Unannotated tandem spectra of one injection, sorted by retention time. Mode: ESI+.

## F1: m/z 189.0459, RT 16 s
pic 68.982 / 2, pic 76.076 / 3, pic 83.009 / 40, pic 84.010 / 2, pic 84.082 / 9, pic 85.007 / 4, pic 85.025 / 14, pic 98.986 / 5, pic 100.034 / 6, pic 101.019 / 100, pic 102.020 / 10, pic 103.017 / 17, pic 111.014 / 20, pic 119.030 / 63, pic 120.031 / 6, pic 121.027 / 3, pic 129.014 / 27, pic 130.015 / 4, pic 131.012 / 2, pic 137.040 / 24, pic 138.043 / 3, pic 143.040 / 3, pic 144.111 / 5, pic 147.024 / 20, pic 148.026 / 3, pic 149.022 / 4, pic 161.050 / 3, pic 165.035 / 6

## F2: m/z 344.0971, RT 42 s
pic 72.080 / 5, pic 97.028 / 5, pic 107.048 / 5, pic 124.076 / 30, pic 126.054 / 100, pic 127.058 / 6, pic 140.068 / 5, pic 141.014 / 10, pic 141.999 / 5, pic 164.075 / 7, pic 165.073 / 6, pic 166.085 / 72, pic 167.085 / 14, pic 168.065 / 46

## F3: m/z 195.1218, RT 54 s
pic 91.055 / 5, pic 92.049 / 46, pic 93.032 / 8, pic 107.049 / 19, pic 110.034 / 8, pic 111.042 / 7, pic 120.044 / 100, pic 121.028 / 67, pic 122.032 / 5, pic 124.049 / 5, pic 132.079 / 6, pic 135.042 / 15, pic 151.094 / 5, pic 152.071 / 6

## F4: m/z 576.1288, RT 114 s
pic 105.033 / 16, pic 174.022 / 31, pic 175.024 / 5, pic 180.065 / 7, pic 192.032 / 56, pic 193.036 / 9, pic 210.042 / 35, pic 218.011 / 85, pic 219.013 / 12, pic 224.029 / 5, pic 228.053 / 14, pic 236.022 / 91, pic 237.026 / 12, pic 254.033 / 100, pic 255.035 / 10, pic 272.041 / 10, pic 309.091 / 20, pic 327.100 / 36, pic 328.104 / 8, pic 345.111 / 18, pic 346.111 / 6, pic 353.080 / 14, pic 358.057 / 6, pic 371.089 / 10, pic 397.070 / 94, pic 398.072 / 25, pic 415.080 / 71, pic 416.085 / 20

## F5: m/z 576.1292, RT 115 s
pic 105.033 / 16, pic 174.022 / 41, pic 180.065 / 10, pic 192.032 / 48, pic 193.038 / 6, pic 210.043 / 36, pic 211.044 / 5, pic 218.012 / 83, pic 219.014 / 7, pic 219.063 / 6, pic 228.053 / 14, pic 236.022 / 96, pic 237.026 / 13, pic 254.033 / 86, pic 255.037 / 13, pic 272.044 / 10, pic 309.090 / 24, pic 327.101 / 43, pic 328.103 / 9, pic 345.113 / 21, pic 353.081 / 12, pic 358.059 / 5, pic 371.091 / 11, pic 397.070 / 100, pic 398.073 / 17, pic 399.077 / 4, pic 415.080 / 77, pic 416.085 / 20

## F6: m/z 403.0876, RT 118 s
pic 105.033 / 44, pic 106.036 / 4, pic 134.062 / 6, pic 147.044 / 4, pic 162.055 / 4, pic 180.037 / 6, pic 192.033 / 4, pic 196.032 / 4, pic 202.047 / 4, pic 223.094 / 7, pic 224.029 / 100, pic 224.088 / 64, pic 225.031 / 12, pic 225.102 / 10, pic 226.106 / 5, pic 227.090 / 5, pic 282.071 / 8, pic 295.103 / 15, pic 339.096 / 4, pic 344.067 / 12, pic 383.078 / 12

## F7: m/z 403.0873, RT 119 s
pic 95.050 / 3, pic 105.033 / 33, pic 162.054 / 4, pic 174.022 / 4, pic 180.041 / 5, pic 196.024 / 3, pic 198.049 / 4, pic 202.042 / 4, pic 222.006 / 3, pic 224.029 / 100, pic 224.089 / 49, pic 225.029 / 4, pic 225.106 / 7, pic 226.112 / 4, pic 242.042 / 5, pic 254.033 / 3, pic 282.073 / 3, pic 283.071 / 3, pic 295.102 / 22, pic 300.079 / 7, pic 326.057 / 3, pic 339.086 / 5, pic 383.081 / 8

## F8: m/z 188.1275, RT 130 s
pic 74.023 / 3, pic 81.074 / 4, pic 89.038 / 16, pic 99.077 / 3, pic 116.050 / 44, pic 117.051 / 3, pic 144.044 / 97, pic 162.055 / 100, pic 163.056 / 4, pic 186.091 / 3

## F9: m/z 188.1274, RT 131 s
pic 74.025 / 17, pic 89.037 / 10, pic 99.077 / 5, pic 115.111 / 5, pic 116.049 / 46, pic 144.043 / 63, pic 145.047 / 5, pic 162.053 / 100

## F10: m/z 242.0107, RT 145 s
pic 95.085 / 3, pic 116.047 / 7, pic 119.050 / 2, pic 123.079 / 6, pic 124.006 / 2, pic 133.050 / 7, pic 144.043 / 25, pic 161.046 / 39, pic 162.053 / 100, pic 163.056 / 7, pic 240.030 / 2

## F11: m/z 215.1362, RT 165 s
pic 67.053 / 4, pic 81.032 / 4, pic 85.034 / 5, pic 93.068 / 7, pic 95.047 / 5, pic 95.084 / 19, pic 99.042 / 6, pic 107.085 / 9, pic 108.048 / 5, pic 109.098 / 11, pic 111.078 / 4, pic 123.078 / 5, pic 130.063 / 5, pic 135.081 / 6, pic 137.094 / 7, pic 139.074 / 7, pic 154.121 / 5, pic 155.104 / 100, pic 156.108 / 17, pic 215.137 / 17

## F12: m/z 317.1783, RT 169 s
pic 85.039 / 100, pic 86.042 / 6, pic 109.100 / 28, pic 110.103 / 3, pic 133.100 / 4, pic 137.095 / 3, pic 139.074 / 4, pic 153.016 / 12, pic 155.105 / 28, pic 157.083 / 7, pic 166.059 / 4, pic 167.068 / 10, pic 170.055 / 4, pic 173.116 / 9, pic 178.059 / 8, pic 179.032 / 6, pic 181.083 / 5, pic 182.055 / 25, pic 183.058 / 5, pic 185.079 / 4, pic 192.075 / 5, pic 194.055 / 25, pic 195.060 / 5, pic 197.077 / 17, pic 208.071 / 3, pic 209.080 / 4, pic 235.093 / 4, pic 263.089 / 5

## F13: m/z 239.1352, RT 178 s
pic 91.051 / 12, pic 93.068 / 6, pic 105.067 / 14, pic 117.068 / 6, pic 121.026 / 9, pic 121.081 / 5, pic 123.081 / 13, pic 134.095 / 100, pic 135.095 / 9, pic 137.058 / 6, pic 137.094 / 8, pic 151.036 / 6, pic 165.071 / 6, pic 177.087 / 6, pic 178.092 / 6

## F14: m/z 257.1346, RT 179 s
pic 94.038 / 2, pic 95.049 / 2, pic 103.053 / 8, pic 105.068 / 39, pic 106.071 / 4, pic 107.048 / 6, pic 109.063 / 2, pic 109.100 / 2, pic 115.053 / 4, pic 117.068 / 5, pic 122.034 / 11, pic 124.053 / 3, pic 133.063 / 55, pic 134.065 / 4, pic 135.079 / 5, pic 137.058 / 100, pic 138.061 / 8, pic 143.081 / 3, pic 145.060 / 2, pic 145.098 / 2, pic 153.136 / 17, pic 157.060 / 3, pic 159.082 / 3, pic 163.075 / 4, pic 165.088 / 10, pic 175.071 / 4, pic 179.113 / 4, pic 209.104 / 4

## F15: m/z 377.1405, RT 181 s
pic 172.084 / 18, pic 198.062 / 6, pic 200.079 / 5, pic 216.072 / 7, pic 243.084 / 100, pic 244.087 / 12, pic 359.133 / 5, pic 377.140 / 27

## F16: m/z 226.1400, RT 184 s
pic 67.053 / 11, pic 69.069 / 3, pic 76.039 / 4, pic 79.053 / 5, pic 81.069 / 26, pic 91.052 / 5, pic 93.068 / 5, pic 94.064 / 3, pic 95.046 / 4, pic 95.084 / 7, pic 105.069 / 4, pic 106.067 / 2, pic 107.084 / 9, pic 109.063 / 5, pic 109.099 / 100, pic 110.102 / 5, pic 112.075 / 3, pic 121.099 / 2, pic 123.079 / 2, pic 123.115 / 17, pic 124.073 / 5, pic 134.094 / 3, pic 149.094 / 2, pic 150.090 / 3, pic 151.107 / 3, pic 180.098 / 4, pic 180.135 / 4, pic 181.072 / 3

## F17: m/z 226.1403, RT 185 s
pic 65.037 / 5, pic 67.054 / 10, pic 79.051 / 8, pic 80.048 / 13, pic 81.069 / 32, pic 91.053 / 12, pic 93.068 / 9, pic 94.064 / 7, pic 95.083 / 7, pic 101.059 / 9, pic 105.069 / 10, pic 106.063 / 10, pic 107.084 / 13, pic 108.043 / 14, pic 109.100 / 100, pic 117.056 / 7, pic 119.083 / 7, pic 120.080 / 20, pic 122.057 / 7, pic 122.094 / 9, pic 123.114 / 5, pic 133.098 / 5, pic 134.094 / 10, pic 148.022 / 4, pic 150.089 / 20, pic 151.098 / 5, pic 162.086 / 9, pic 180.099 / 13

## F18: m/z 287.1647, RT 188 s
pic 81.069 / 5, pic 91.054 / 7, pic 93.067 / 7, pic 94.063 / 8, pic 95.084 / 8, pic 98.058 / 3, pic 107.084 / 5, pic 109.064 / 3, pic 109.098 / 19, pic 111.041 / 3, pic 111.112 / 3, pic 119.083 / 8, pic 123.078 / 4, pic 126.126 / 5, pic 133.063 / 4, pic 136.107 / 9, pic 137.094 / 20, pic 149.093 / 4, pic 154.120 / 100, pic 155.120 / 10, pic 172.130 / 4, pic 211.064 / 3, pic 225.018 / 3, pic 227.035 / 6, pic 228.154 / 6, pic 229.073 / 6, pic 246.165 / 8, pic 253.086 / 4

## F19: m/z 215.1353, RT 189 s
pic 67.053 / 12, pic 69.070 / 3, pic 79.053 / 3, pic 81.069 / 5, pic 91.053 / 13, pic 93.068 / 15, pic 94.066 / 2, pic 95.084 / 17, pic 107.084 / 5, pic 108.079 / 6, pic 109.062 / 2, pic 109.099 / 35, pic 110.096 / 6, pic 111.079 / 4, pic 117.068 / 3, pic 119.084 / 13, pic 125.094 / 3, pic 126.125 / 5, pic 134.095 / 3, pic 136.110 / 11, pic 137.094 / 23, pic 138.096 / 2, pic 154.120 / 100, pic 155.123 / 8, pic 172.129 / 11

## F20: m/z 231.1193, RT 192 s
pic 67.054 / 10, pic 79.052 / 11, pic 81.069 / 94, pic 82.072 / 10, pic 83.084 / 6, pic 91.053 / 9, pic 95.048 / 6, pic 95.084 / 5, pic 99.079 / 56, pic 100.082 / 8, pic 105.067 / 10, pic 107.085 / 9, pic 109.064 / 9, pic 109.099 / 100, pic 110.103 / 6, pic 113.056 / 5, pic 133.098 / 14, pic 134.100 / 7, pic 137.056 / 6, pic 137.093 / 4, pic 147.080 / 7, pic 147.114 / 5, pic 151.109 / 15, pic 156.063 / 4, pic 156.101 / 6, pic 161.061 / 5, pic 175.108 / 7, pic 184.166 / 12

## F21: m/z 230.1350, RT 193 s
pic 67.054 / 13, pic 79.053 / 8, pic 81.069 / 100, pic 82.070 / 10, pic 85.029 / 3, pic 91.052 / 7, pic 94.075 / 6, pic 95.084 / 6, pic 99.078 / 47, pic 100.081 / 6, pic 105.069 / 9, pic 107.073 / 3, pic 109.063 / 7, pic 109.100 / 94, pic 110.058 / 4, pic 110.102 / 11, pic 119.080 / 3, pic 128.066 / 3, pic 129.993 / 3, pic 131.077 / 3, pic 133.097 / 6, pic 135.078 / 4, pic 137.093 / 9, pic 139.054 / 3, pic 149.096 / 3, pic 156.063 / 4, pic 166.120 / 7, pic 230.132 / 3

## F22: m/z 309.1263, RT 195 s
pic 76.021 / 4, pic 95.083 / 4, pic 105.067 / 7, pic 107.049 / 4, pic 120.041 / 17, pic 122.025 / 30, pic 134.056 / 4, pic 146.022 / 5, pic 147.044 / 4, pic 148.037 / 64, pic 149.038 / 9, pic 151.037 / 3, pic 164.034 / 10, pic 189.048 / 7, pic 211.072 / 21, pic 212.075 / 5, pic 217.070 / 3, pic 219.059 / 14, pic 225.088 / 7, pic 231.083 / 4, pic 234.082 / 100, pic 235.084 / 8, pic 245.091 / 4, pic 263.101 / 5, pic 264.109 / 4, pic 280.161 / 8, pic 291.100 / 3, pic 309.126 / 46

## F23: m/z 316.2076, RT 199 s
pic 79.053 / 13, pic 81.069 / 75, pic 85.028 / 7, pic 91.053 / 7, pic 95.082 / 6, pic 99.079 / 100, pic 100.081 / 7, pic 107.047 / 5, pic 109.063 / 7, pic 109.099 / 7, pic 129.075 / 6, pic 134.093 / 6, pic 135.075 / 5, pic 144.101 / 18, pic 151.038 / 5, pic 153.017 / 16, pic 155.061 / 5, pic 159.060 / 5, pic 179.064 / 7, pic 187.117 / 7, pic 197.116 / 6, pic 211.069 / 6, pic 225.089 / 9, pic 226.092 / 21, pic 239.126 / 10, pic 245.132 / 5, pic 257.134 / 18, pic 316.207 / 79

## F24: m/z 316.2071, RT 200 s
pic 81.069 / 100, pic 82.073 / 8, pic 85.026 / 6, pic 91.053 / 4, pic 99.079 / 99, pic 100.081 / 4, pic 107.047 / 3, pic 107.083 / 4, pic 109.100 / 7, pic 111.044 / 4, pic 119.048 / 4, pic 133.099 / 4, pic 135.078 / 3, pic 137.057 / 3, pic 141.065 / 4, pic 144.100 / 15, pic 145.103 / 4, pic 153.015 / 26, pic 155.107 / 4, pic 159.065 / 3, pic 167.069 / 3, pic 167.102 / 3, pic 211.066 / 4, pic 226.092 / 7, pic 239.122 / 4, pic 257.135 / 14, pic 268.134 / 4, pic 316.208 / 61

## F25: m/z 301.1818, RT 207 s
pic 81.069 / 4, pic 93.068 / 6, pic 95.084 / 7, pic 109.100 / 15, pic 111.078 / 3, pic 119.084 / 8, pic 135.076 / 3, pic 135.114 / 9, pic 136.036 / 5, pic 136.109 / 4, pic 137.057 / 5, pic 137.093 / 23, pic 149.057 / 5, pic 152.103 / 5, pic 152.140 / 4, pic 154.120 / 100, pic 155.123 / 6, pic 163.073 / 9, pic 163.109 / 14, pic 172.130 / 34, pic 176.067 / 4, pic 180.097 / 5, pic 180.135 / 48, pic 198.146 / 30, pic 206.112 / 6, pic 223.140 / 93, pic 224.143 / 5, pic 241.151 / 7

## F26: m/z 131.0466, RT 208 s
pic 77.037 / 63, pic 78.041 / 7, pic 81.032 / 2, pic 95.048 / 19, pic 102.045 / 14, pic 103.053 / 100, pic 104.055 / 14, pic 105.044 / 18, pic 115.052 / 2, pic 131.046 / 2

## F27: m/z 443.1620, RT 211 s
pic 109.101 / 7, pic 115.038 / 8, pic 131.048 / 14, pic 131.085 / 7, pic 138.125 / 9, pic 139.036 / 11, pic 139.074 / 6, pic 148.109 / 7, pic 149.056 / 6, pic 153.014 / 23, pic 163.072 / 10, pic 165.090 / 6, pic 167.065 / 12, pic 181.046 / 6, pic 187.070 / 7, pic 192.135 / 9, pic 222.146 / 7, pic 231.112 / 7, pic 231.137 / 6, pic 235.087 / 6, pic 249.109 / 20, pic 249.158 / 6, pic 250.107 / 13, pic 251.111 / 17, pic 261.055 / 6, pic 262.137 / 7, pic 441.233 / 15, pic 443.159 / 100

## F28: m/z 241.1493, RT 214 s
pic 79.052 / 8, pic 81.031 / 4, pic 81.069 / 5, pic 91.050 / 4, pic 93.068 / 5, pic 95.085 / 8, pic 105.068 / 16, pic 107.084 / 11, pic 109.099 / 12, pic 115.052 / 19, pic 117.069 / 5, pic 119.084 / 10, pic 121.101 / 4, pic 123.078 / 10, pic 129.068 / 5, pic 131.082 / 6, pic 133.100 / 10, pic 134.094 / 18, pic 141.067 / 5, pic 142.062 / 21, pic 147.114 / 5, pic 151.109 / 7, pic 152.104 / 4, pic 159.115 / 5, pic 162.018 / 5, pic 163.063 / 4, pic 170.057 / 100, pic 183.097 / 4

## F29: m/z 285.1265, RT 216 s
pic 81.068 / 7, pic 83.048 / 8, pic 93.069 / 7, pic 95.085 / 8, pic 97.063 / 10, pic 109.098 / 10, pic 111.079 / 11, pic 114.064 / 74, pic 122.068 / 15, pic 123.076 / 13, pic 125.056 / 8, pic 133.097 / 6, pic 139.110 / 17, pic 144.091 / 7, pic 146.090 / 7, pic 150.063 / 13, pic 167.080 / 7, pic 171.133 / 10, pic 181.129 / 10, pic 182.090 / 7, pic 206.161 / 44, pic 224.174 / 11, pic 226.153 / 8, pic 234.156 / 36, pic 252.167 / 97, pic 253.169 / 14, pic 266.183 / 7, pic 285.126 / 100

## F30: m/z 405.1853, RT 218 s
pic 93.067 / 5, pic 107.048 / 12, pic 131.046 / 5, pic 133.097 / 7, pic 135.076 / 9, pic 137.057 / 9, pic 139.072 / 6, pic 139.108 / 7, pic 147.076 / 4, pic 151.070 / 7, pic 151.107 / 6, pic 153.089 / 5, pic 154.118 / 6, pic 159.075 / 5, pic 161.057 / 17, pic 167.068 / 100, pic 168.070 / 14, pic 175.070 / 5, pic 177.123 / 7, pic 179.065 / 14, pic 181.047 / 5, pic 181.083 / 6, pic 193.081 / 12, pic 217.154 / 5, pic 260.157 / 5, pic 261.170 / 5, pic 327.122 / 5, pic 403.160 / 6

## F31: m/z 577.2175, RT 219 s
pic 137.055 / 6, pic 165.051 / 5, pic 167.069 / 6, pic 183.062 / 3, pic 197.080 / 7, pic 217.083 / 4, pic 218.087 / 3, pic 219.101 / 4, pic 231.097 / 5, pic 233.111 / 8, pic 237.085 / 3, pic 251.123 / 6, pic 252.127 / 3, pic 255.115 / 8, pic 301.107 / 3, pic 307.089 / 3, pic 309.101 / 3, pic 311.119 / 6, pic 331.110 / 3, pic 369.130 / 3, pic 371.171 / 3, pic 387.172 / 6, pic 389.151 / 5, pic 389.186 / 6, pic 391.202 / 5, pic 401.154 / 14, pic 575.196 / 3, pic 577.217 / 100

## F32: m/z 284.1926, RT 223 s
pic 79.053 / 8, pic 91.053 / 6, pic 93.067 / 12, pic 95.085 / 5, pic 114.064 / 19, pic 122.070 / 13, pic 123.054 / 7, pic 133.099 / 10, pic 139.109 / 13, pic 149.130 / 5, pic 150.063 / 6, pic 163.118 / 9, pic 165.086 / 5, pic 168.074 / 12, pic 171.133 / 7, pic 177.130 / 5, pic 181.130 / 5, pic 193.131 / 10, pic 206.162 / 100, pic 207.164 / 17, pic 208.142 / 7, pic 221.125 / 21, pic 226.059 / 5, pic 226.151 / 8, pic 234.157 / 35, pic 252.168 / 32, pic 266.185 / 9, pic 284.192 / 13

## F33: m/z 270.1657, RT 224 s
pic 76.038 / 8, pic 79.053 / 40, pic 81.069 / 22, pic 83.048 / 19, pic 91.052 / 46, pic 93.068 / 100, pic 95.048 / 10, pic 95.084 / 14, pic 97.063 / 31, pic 105.068 / 32, pic 107.084 / 92, pic 109.063 / 16, pic 117.068 / 23, pic 119.083 / 11, pic 121.099 / 13, pic 123.078 / 9, pic 131.083 / 27, pic 133.099 / 91, pic 134.102 / 9, pic 135.079 / 12, pic 135.114 / 83, pic 136.117 / 9, pic 149.130 / 53, pic 150.132 / 9, pic 151.109 / 39, pic 153.124 / 50, pic 159.114 / 26, pic 177.124 / 40

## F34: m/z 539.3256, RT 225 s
pic 76.037 / 15, pic 107.047 / 22, pic 133.099 / 28, pic 135.078 / 13, pic 135.114 / 67, pic 136.118 / 12, pic 137.058 / 39, pic 149.129 / 69, pic 151.109 / 13, pic 153.124 / 24, pic 159.113 / 21, pic 177.124 / 82, pic 178.127 / 14, pic 182.079 / 10, pic 195.136 / 23, pic 206.152 / 15, pic 252.155 / 89, pic 253.160 / 12, pic 267.115 / 58, pic 268.120 / 20, pic 269.132 / 29, pic 270.166 / 84, pic 271.168 / 16, pic 292.147 / 100, pic 293.152 / 25, pic 295.146 / 13, pic 297.162 / 20, pic 308.105 / 10

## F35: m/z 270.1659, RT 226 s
pic 76.037 / 12, pic 79.053 / 41, pic 81.070 / 19, pic 83.047 / 15, pic 91.052 / 33, pic 93.068 / 100, pic 95.047 / 10, pic 95.085 / 14, pic 97.063 / 25, pic 105.068 / 32, pic 107.084 / 59, pic 109.064 / 15, pic 117.069 / 14, pic 121.062 / 14, pic 121.098 / 12, pic 123.077 / 8, pic 131.084 / 22, pic 133.099 / 70, pic 134.102 / 8, pic 135.077 / 22, pic 135.114 / 67, pic 149.130 / 35, pic 151.109 / 40, pic 153.125 / 46, pic 159.113 / 29, pic 165.067 / 9, pic 177.124 / 27, pic 211.071 / 8

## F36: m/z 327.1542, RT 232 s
pic 93.069 / 17, pic 95.084 / 20, pic 103.052 / 12, pic 105.067 / 20, pic 107.046 / 15, pic 107.083 / 29, pic 109.100 / 20, pic 119.083 / 13, pic 121.063 / 18, pic 121.099 / 12, pic 123.078 / 17, pic 131.047 / 22, pic 131.083 / 23, pic 133.061 / 25, pic 135.079 / 16, pic 137.057 / 100, pic 143.083 / 18, pic 147.115 / 18, pic 151.074 / 28, pic 159.114 / 20, pic 163.072 / 24, pic 165.089 / 14, pic 181.047 / 18, pic 187.109 / 13, pic 247.129 / 16, pic 292.221 / 13, pic 310.232 / 17, pic 325.194 / 53

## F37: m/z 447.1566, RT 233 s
pic 107.047 / 3, pic 129.068 / 5, pic 147.039 / 5, pic 153.053 / 4, pic 161.057 / 7, pic 167.068 / 25, pic 168.071 / 3, pic 175.072 / 6, pic 187.074 / 7, pic 213.090 / 4, pic 249.087 / 6, pic 255.100 / 4, pic 277.086 / 6, pic 281.115 / 10, pic 285.071 / 24, pic 286.074 / 5, pic 295.090 / 3, pic 309.109 / 6, pic 321.108 / 5, pic 325.135 / 3, pic 326.109 / 8, pic 340.123 / 6, pic 341.133 / 5, pic 352.125 / 3, pic 413.144 / 3, pic 445.211 / 4, pic 445.262 / 4, pic 447.157 / 100

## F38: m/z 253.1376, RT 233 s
pic 81.069 / 5, pic 91.052 / 9, pic 97.037 / 5, pic 107.083 / 5, pic 111.041 / 6, pic 119.045 / 7, pic 119.081 / 7, pic 121.098 / 7, pic 123.079 / 6, pic 129.066 / 5, pic 135.075 / 7, pic 141.066 / 7, pic 142.074 / 9, pic 152.063 / 7, pic 152.139 / 6, pic 154.075 / 6, pic 167.087 / 6, pic 169.097 / 7, pic 170.070 / 8, pic 173.134 / 5, pic 185.092 / 21, pic 191.068 / 5, pic 195.077 / 21, pic 209.092 / 7, pic 211.066 / 6, pic 213.086 / 100, pic 227.103 / 7, pic 237.089 / 11

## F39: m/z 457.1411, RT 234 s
pic 114.066 / 2, pic 124.074 / 2, pic 137.057 / 3, pic 147.078 / 2, pic 151.073 / 4, pic 167.065 / 3, pic 167.106 / 2, pic 169.083 / 2, pic 177.084 / 2, pic 179.106 / 2, pic 181.049 / 3, pic 181.082 / 2, pic 187.113 / 2, pic 209.075 / 2, pic 213.084 / 3, pic 213.119 / 2, pic 215.094 / 2, pic 283.084 / 4, pic 289.099 / 4, pic 294.077 / 6, pic 295.089 / 27, pic 296.090 / 7, pic 301.091 / 7, pic 335.230 / 5, pic 454.272 / 5, pic 455.182 / 4, pic 455.230 / 6, pic 457.141 / 100

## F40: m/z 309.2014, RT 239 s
pic 92.048 / 15, pic 108.042 / 32, pic 127.048 / 3, pic 138.125 / 5, pic 141.050 / 3, pic 154.058 / 9, pic 155.065 / 5, pic 156.008 / 38, pic 156.074 / 100, pic 157.012 / 2, pic 157.077 / 5, pic 173.055 / 9, pic 210.145 / 3, pic 218.019 / 9, pic 230.076 / 5, pic 245.099 / 15

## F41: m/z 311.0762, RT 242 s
pic 91.052 / 2, pic 92.048 / 17, pic 93.054 / 3, pic 95.084 / 2, pic 105.068 / 2, pic 108.042 / 41, pic 109.046 / 2, pic 127.048 / 4, pic 141.051 / 4, pic 154.058 / 11, pic 155.065 / 8, pic 156.008 / 34, pic 156.074 / 100, pic 157.011 / 3, pic 157.076 / 6, pic 173.055 / 10, pic 211.073 / 3, pic 218.020 / 8, pic 230.076 / 3, pic 245.099 / 10, pic 294.239 / 3, pic 311.076 / 15

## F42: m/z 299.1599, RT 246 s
pic 91.053 / 7, pic 93.068 / 6, pic 95.083 / 7, pic 105.068 / 5, pic 107.047 / 100, pic 107.085 / 5, pic 109.063 / 5, pic 121.101 / 6, pic 131.081 / 6, pic 133.063 / 13, pic 133.097 / 6, pic 135.113 / 5, pic 137.056 / 11, pic 145.097 / 6, pic 147.077 / 7, pic 163.108 / 9, pic 181.064 / 7, pic 187.112 / 6, pic 191.101 / 5, pic 198.124 / 5, pic 209.128 / 6, pic 211.068 / 6, pic 223.062 / 6, pic 239.103 / 5, pic 241.074 / 8, pic 254.187 / 5, pic 259.080 / 5, pic 297.162 / 7

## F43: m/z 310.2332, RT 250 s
pic 81.069 / 2, pic 82.064 / 3, pic 95.084 / 3, pic 107.083 / 2, pic 109.099 / 4, pic 119.083 / 2, pic 131.084 / 2, pic 133.098 / 2, pic 138.125 / 27, pic 139.129 / 2, pic 150.126 / 2, pic 246.219 / 2, pic 264.192 / 4, pic 264.228 / 6, pic 274.214 / 4, pic 282.238 / 3, pic 292.223 / 100, pic 293.226 / 14, pic 310.233 / 68

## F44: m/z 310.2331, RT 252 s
pic 91.054 / 3, pic 93.069 / 3, pic 105.071 / 3, pic 107.084 / 4, pic 108.080 / 3, pic 109.100 / 6, pic 119.082 / 4, pic 121.027 / 3, pic 121.062 / 3, pic 121.097 / 3, pic 131.082 / 3, pic 133.098 / 3, pic 138.125 / 30, pic 139.127 / 5, pic 145.098 / 3, pic 150.125 / 3, pic 154.122 / 3, pic 246.217 / 4, pic 264.193 / 5, pic 264.229 / 9, pic 274.217 / 5, pic 282.240 / 3, pic 290.207 / 7, pic 292.223 / 100, pic 293.226 / 14, pic 294.231 / 3, pic 308.220 / 8, pic 310.232 / 62

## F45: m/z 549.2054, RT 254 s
pic 119.047 / 25, pic 125.057 / 13, pic 137.056 / 13, pic 147.041 / 16, pic 149.057 / 17, pic 151.073 / 21, pic 153.052 / 73, pic 161.057 / 27, pic 167.067 / 43, pic 174.065 / 34, pic 175.071 / 14, pic 177.052 / 14, pic 181.083 / 13, pic 186.065 / 12, pic 187.070 / 12, pic 209.077 / 37, pic 216.074 / 15, pic 251.103 / 27, pic 264.074 / 17, pic 277.080 / 13, pic 279.098 / 22, pic 307.092 / 66, pic 308.097 / 35, pic 309.106 / 21, pic 321.107 / 13, pic 339.118 / 100, pic 340.123 / 55, pic 341.132 / 16

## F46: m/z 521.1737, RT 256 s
pic 121.027 / 43, pic 137.057 / 12, pic 167.067 / 20, pic 201.087 / 9, pic 229.082 / 16, pic 231.097 / 13, pic 249.106 / 29, pic 263.102 / 9, pic 291.097 / 21, pic 292.104 / 7, pic 293.130 / 12, pic 293.166 / 9, pic 295.147 / 17, pic 297.162 / 12, pic 307.091 / 7, pic 308.102 / 8, pic 319.093 / 8, pic 321.071 / 8, pic 323.122 / 11, pic 336.091 / 8, pic 337.101 / 14, pic 351.117 / 14, pic 352.123 / 8, pic 353.097 / 18, pic 368.121 / 41, pic 369.124 / 7, pic 383.143 / 100, pic 384.145 / 21

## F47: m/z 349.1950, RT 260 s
pic 105.068 / 29, pic 107.084 / 28, pic 123.078 / 28, pic 131.082 / 33, pic 133.098 / 36, pic 135.078 / 45, pic 143.082 / 28, pic 145.098 / 31, pic 147.076 / 33, pic 149.094 / 32, pic 157.097 / 34, pic 159.113 / 37, pic 163.073 / 66, pic 169.098 / 32, pic 171.112 / 41, pic 185.129 / 43, pic 225.159 / 47, pic 243.171 / 33, pic 257.188 / 29, pic 285.181 / 60, pic 287.160 / 32, pic 287.198 / 37, pic 289.173 / 61, pic 331.182 / 34, pic 332.217 / 41, pic 333.200 / 31, pic 347.179 / 43, pic 349.194 / 100

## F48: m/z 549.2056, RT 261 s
pic 119.047 / 21, pic 125.057 / 10, pic 137.058 / 29, pic 147.041 / 14, pic 149.058 / 20, pic 151.072 / 25, pic 153.053 / 54, pic 161.057 / 19, pic 167.067 / 33, pic 174.064 / 35, pic 175.071 / 15, pic 177.052 / 13, pic 181.082 / 16, pic 187.071 / 15, pic 209.077 / 30, pic 216.075 / 13, pic 229.082 / 12, pic 251.103 / 17, pic 264.074 / 18, pic 265.079 / 11, pic 279.098 / 26, pic 307.092 / 56, pic 308.099 / 21, pic 309.105 / 18, pic 321.109 / 17, pic 339.118 / 100, pic 340.123 / 54, pic 341.130 / 15

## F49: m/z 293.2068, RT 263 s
pic 79.053 / 23, pic 81.068 / 26, pic 91.052 / 28, pic 93.069 / 39, pic 95.084 / 38, pic 97.062 / 33, pic 105.068 / 38, pic 107.083 / 40, pic 109.100 / 21, pic 119.083 / 33, pic 121.099 / 33, pic 123.115 / 35, pic 125.058 / 34, pic 131.083 / 29, pic 133.098 / 58, pic 135.114 / 57, pic 145.099 / 42, pic 147.114 / 50, pic 159.114 / 26, pic 171.114 / 32, pic 176.142 / 22, pic 211.145 / 27, pic 213.160 / 21, pic 215.140 / 32, pic 229.154 / 57, pic 274.212 / 100, pic 275.159 / 42, pic 275.214 / 25

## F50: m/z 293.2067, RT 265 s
pic 93.069 / 22, pic 95.083 / 21, pic 97.062 / 14, pic 105.069 / 30, pic 107.047 / 19, pic 107.083 / 24, pic 109.100 / 19, pic 119.084 / 22, pic 123.078 / 14, pic 131.083 / 17, pic 133.099 / 27, pic 135.115 / 15, pic 145.098 / 25, pic 147.078 / 15, pic 147.113 / 19, pic 155.083 / 17, pic 159.078 / 19, pic 159.114 / 31, pic 169.097 / 17, pic 171.114 / 45, pic 173.093 / 26, pic 173.129 / 16, pic 187.144 / 16, pic 201.160 / 31, pic 211.144 / 35, pic 229.155 / 100, pic 247.165 / 57, pic 275.162 / 19

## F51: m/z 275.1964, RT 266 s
pic 91.052 / 5, pic 105.068 / 3, pic 107.047 / 3, pic 107.072 / 2, pic 119.047 / 12, pic 120.080 / 5, pic 123.042 / 2, pic 133.062 / 3, pic 147.042 / 33, pic 147.080 / 4, pic 148.045 / 4, pic 153.015 / 100, pic 154.020 / 9, pic 159.079 / 2, pic 163.131 / 4, pic 171.077 / 3, pic 171.113 / 3, pic 176.141 / 3, pic 227.139 / 5, pic 229.156 / 2, pic 255.059 / 3, pic 260.234 / 8, pic 273.072 / 11

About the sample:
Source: Mus musculus
Instrument: maXis
Preparation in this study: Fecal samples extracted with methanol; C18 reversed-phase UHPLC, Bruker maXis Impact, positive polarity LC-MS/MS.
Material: feces
Method: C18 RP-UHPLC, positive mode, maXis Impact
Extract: methanol
Title: SEED Mouse Fecal
Keywords: mouse, fecal, SEED
